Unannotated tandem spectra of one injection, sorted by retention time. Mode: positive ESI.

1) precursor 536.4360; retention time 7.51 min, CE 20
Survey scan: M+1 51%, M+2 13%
ion at 107.084, 48
ion at 109.098, 42
ion at 119.082, 88
ion at 119.088, 94
ion at 121.097, 68
ion at 123.117, 100
ion at 133.098, 48
ion at 135.109, 41
ion at 145.099, 85
ion at 157.103, 91
ion at 158.104, 56
ion at 160.115, 70
ion at 161.128, 69
ion at 169.102, 57
ion at 171.109, 46
ion at 171.117, 46
ion at 173.130, 49
ion at 185.127, 46
ion at 185.135, 39
ion at 197.134, 59
ion at 201.159, 40
ion at 209.143, 39
ion at 211.145, 44
ion at 239.174, 67
ion at 281.229, 42
ion at 323.286, 32
ion at 444.366, 63
ion at 444.387, 43

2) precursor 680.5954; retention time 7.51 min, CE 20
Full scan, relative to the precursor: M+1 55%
ion at 135.118, 18
ion at 145.100, 13
ion at 147.121, 28
ion at 149.096, 84
ion at 149.126, 32
ion at 153.088, 10
ion at 165.092, 100
ion at 166.093, 12
ion at 167.102, 34
ion at 171.107, 10
ion at 203.183, 14
ion at 213.165, 15
ion at 215.192, 11
ion at 217.195, 10
ion at 231.166, 13
ion at 231.181, 50
ion at 233.181, 16
ion at 234.188, 13
ion at 235.205, 11
ion at 238.857, 13
ion at 288.198, 10
ion at 299.202, 11
ion at 397.270, 75
ion at 398.267, 16
ion at 399.288, 16
ion at 431.387, 19
ion at 432.390, 26
ion at 663.589, 13

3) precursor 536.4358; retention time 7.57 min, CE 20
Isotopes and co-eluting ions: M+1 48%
ion at 105.069, 29
ion at 109.097, 35
ion at 118.069, 29
ion at 119.083, 49
ion at 120.092, 19
ion at 121.100, 62
ion at 131.085, 63
ion at 133.099, 19
ion at 135.120, 26
ion at 137.135, 22
ion at 143.081, 24
ion at 145.107, 29
ion at 147.114, 32
ion at 157.100, 31
ion at 159.115, 53
ion at 162.137, 22
ion at 173.132, 36
ion at 175.142, 21
ion at 177.164, 42
ion at 185.136, 29
ion at 187.147, 23
ion at 195.124, 22
ion at 197.132, 22
ion at 199.149, 22
ion at 211.145, 33
ion at 267.203, 23
ion at 444.378, 100
ion at 536.443, 19

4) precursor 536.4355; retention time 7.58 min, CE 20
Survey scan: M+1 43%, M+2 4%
ion at 105.067, 49
ion at 107.085, 36
ion at 119.088, 51
ion at 121.101, 37
ion at 133.099, 88
ion at 135.116, 29
ion at 137.130, 29
ion at 143.087, 50
ion at 145.097, 100
ion at 145.104, 53
ion at 147.117, 30
ion at 157.098, 65
ion at 159.110, 91
ion at 161.137, 35
ion at 169.101, 45
ion at 171.115, 54
ion at 176.146, 84
ion at 177.169, 29
ion at 185.136, 85
ion at 187.144, 32
ion at 194.887, 52
ion at 197.129, 61
ion at 211.147, 71
ion at 235.142, 32
ion at 267.215, 33
ion at 281.216, 96
ion at 307.242, 29
ion at 444.355, 62

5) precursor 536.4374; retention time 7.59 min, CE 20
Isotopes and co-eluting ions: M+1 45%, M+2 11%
ion at 105.069, 29
ion at 107.084, 32
ion at 109.094, 26
ion at 119.086, 71
ion at 119.090, 33
ion at 121.099, 95
ion at 123.117, 47
ion at 133.102, 42
ion at 134.102, 49
ion at 145.093, 61
ion at 145.103, 33
ion at 147.115, 34
ion at 157.098, 48
ion at 159.119, 32
ion at 173.129, 67
ion at 175.151, 32
ion at 177.165, 36
ion at 183.114, 41
ion at 185.129, 29
ion at 187.144, 30
ion at 197.133, 31
ion at 209.130, 28
ion at 211.145, 33
ion at 267.210, 37
ion at 307.228, 29
ion at 359.261, 34
ion at 444.371, 100
ion at 445.388, 49

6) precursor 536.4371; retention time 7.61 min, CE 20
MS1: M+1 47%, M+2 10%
ion at 107.089, 30
ion at 119.084, 74
ion at 120.090, 34
ion at 121.099, 71
ion at 133.102, 45
ion at 143.084, 43
ion at 145.100, 73
ion at 147.114, 30
ion at 157.104, 89
ion at 159.112, 32
ion at 159.120, 49
ion at 171.120, 100
ion at 175.148, 43
ion at 177.159, 40
ion at 183.116, 56
ion at 184.122, 38
ion at 185.130, 33
ion at 186.142, 37
ion at 189.164, 59
ion at 197.136, 61
ion at 199.143, 46
ion at 225.165, 91
ion at 255.212, 42
ion at 281.202, 39
ion at 348.770, 31
ion at 444.373, 42
ion at 445.380, 68
ion at 521.388, 37

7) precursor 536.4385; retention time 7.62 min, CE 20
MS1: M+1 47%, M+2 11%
ion at 105.070, 67
ion at 107.084, 54
ion at 119.087, 100
ion at 121.090, 23
ion at 121.099, 89
ion at 131.086, 37
ion at 133.101, 46
ion at 135.114, 30
ion at 143.085, 45
ion at 145.098, 30
ion at 147.111, 35
ion at 157.100, 40
ion at 159.112, 26
ion at 161.129, 25
ion at 163.145, 62
ion at 171.112, 40
ion at 177.163, 49
ion at 181.098, 29
ion at 185.132, 30
ion at 187.157, 84
ion at 189.166, 23
ion at 197.131, 26
ion at 197.142, 23
ion at 199.146, 36
ion at 209.139, 26
ion at 241.186, 66
ion at 289.196, 26
ion at 444.369, 66

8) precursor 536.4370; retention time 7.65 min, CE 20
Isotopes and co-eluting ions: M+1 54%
ion at 105.069, 35
ion at 107.085, 39
ion at 109.100, 20
ion at 119.084, 100
ion at 121.099, 34
ion at 121.108, 18
ion at 131.083, 20
ion at 131.089, 15
ion at 133.103, 31
ion at 143.087, 39
ion at 145.101, 26
ion at 148.122, 17
ion at 155.085, 21
ion at 157.101, 56
ion at 159.119, 22
ion at 161.131, 27
ion at 169.105, 15
ion at 171.113, 19
ion at 173.131, 20
ion at 187.146, 19
ion at 197.135, 30
ion at 199.144, 27
ion at 209.130, 16
ion at 211.137, 17
ion at 308.244, 17
ion at 444.361, 37
ion at 444.382, 31
ion at 521.470, 44

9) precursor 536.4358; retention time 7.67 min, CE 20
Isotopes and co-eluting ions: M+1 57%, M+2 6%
ion at 105.062, 23
ion at 105.068, 18
ion at 107.088, 29
ion at 119.085, 30
ion at 121.102, 45
ion at 123.116, 20
ion at 131.089, 12
ion at 137.130, 18
ion at 145.107, 100
ion at 147.109, 19
ion at 147.119, 17
ion at 157.097, 18
ion at 157.108, 12
ion at 159.116, 24
ion at 161.131, 17
ion at 169.094, 14
ion at 171.114, 37
ion at 175.147, 18
ion at 177.163, 39
ion at 209.129, 30
ion at 211.150, 16
ion at 213.169, 12
ion at 225.153, 17
ion at 444.362, 23
ion at 444.384, 26
ion at 445.379, 46
ion at 446.365, 19
ion at 536.441, 15

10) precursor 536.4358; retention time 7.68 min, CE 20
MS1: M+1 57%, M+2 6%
ion at 105.069, 40
ion at 107.085, 23
ion at 109.100, 30
ion at 119.087, 42
ion at 121.099, 35
ion at 123.119, 26
ion at 131.086, 36
ion at 133.101, 28
ion at 134.108, 34
ion at 145.099, 35
ion at 147.119, 43
ion at 157.090, 19
ion at 157.103, 24
ion at 159.113, 80
ion at 171.118, 19
ion at 177.165, 41
ion at 183.118, 37
ion at 185.134, 31
ion at 187.152, 20
ion at 189.162, 26
ion at 195.116, 23
ion at 197.131, 30
ion at 211.150, 25
ion at 240.188, 18
ion at 251.183, 22
ion at 257.129, 44
ion at 261.170, 19
ion at 444.373, 100

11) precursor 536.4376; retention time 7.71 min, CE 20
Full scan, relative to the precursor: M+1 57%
ion at 105.069, 29
ion at 119.089, 100
ion at 121.101, 50
ion at 123.104, 33
ion at 123.117, 29
ion at 133.103, 57
ion at 135.115, 36
ion at 137.123, 45
ion at 143.079, 24
ion at 145.096, 37
ion at 156.091, 36
ion at 157.100, 42
ion at 169.104, 28
ion at 172.124, 28
ion at 175.147, 44
ion at 177.162, 59
ion at 183.118, 79
ion at 185.137, 45
ion at 189.159, 25
ion at 196.119, 33
ion at 203.182, 27
ion at 211.148, 24
ion at 221.111, 64
ion at 239.182, 39
ion at 243.213, 47
ion at 267.208, 23
ion at 334.254, 48
ion at 444.384, 56

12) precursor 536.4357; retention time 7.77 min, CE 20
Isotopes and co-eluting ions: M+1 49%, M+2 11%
ion at 104.057, 26
ion at 107.088, 47
ion at 109.101, 23
ion at 119.085, 30
ion at 133.102, 37
ion at 137.132, 28
ion at 143.094, 32
ion at 145.101, 41
ion at 147.117, 17
ion at 159.108, 17
ion at 171.116, 62
ion at 173.133, 21
ion at 175.147, 18
ion at 177.160, 19
ion at 183.109, 34
ion at 187.143, 19
ion at 191.174, 75
ion at 209.119, 26
ion at 209.132, 35
ion at 211.148, 18
ion at 221.123, 66
ion at 267.213, 29
ion at 268.221, 17
ion at 284.185, 16
ion at 305.226, 17
ion at 444.365, 100
ion at 444.383, 35
ion at 445.376, 17

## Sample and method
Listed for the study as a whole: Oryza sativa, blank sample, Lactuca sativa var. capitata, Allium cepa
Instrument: Waters Xevo G2 Q-Tof
Run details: tissue: leaf, stem; organism: Eutrema japonicum
Study: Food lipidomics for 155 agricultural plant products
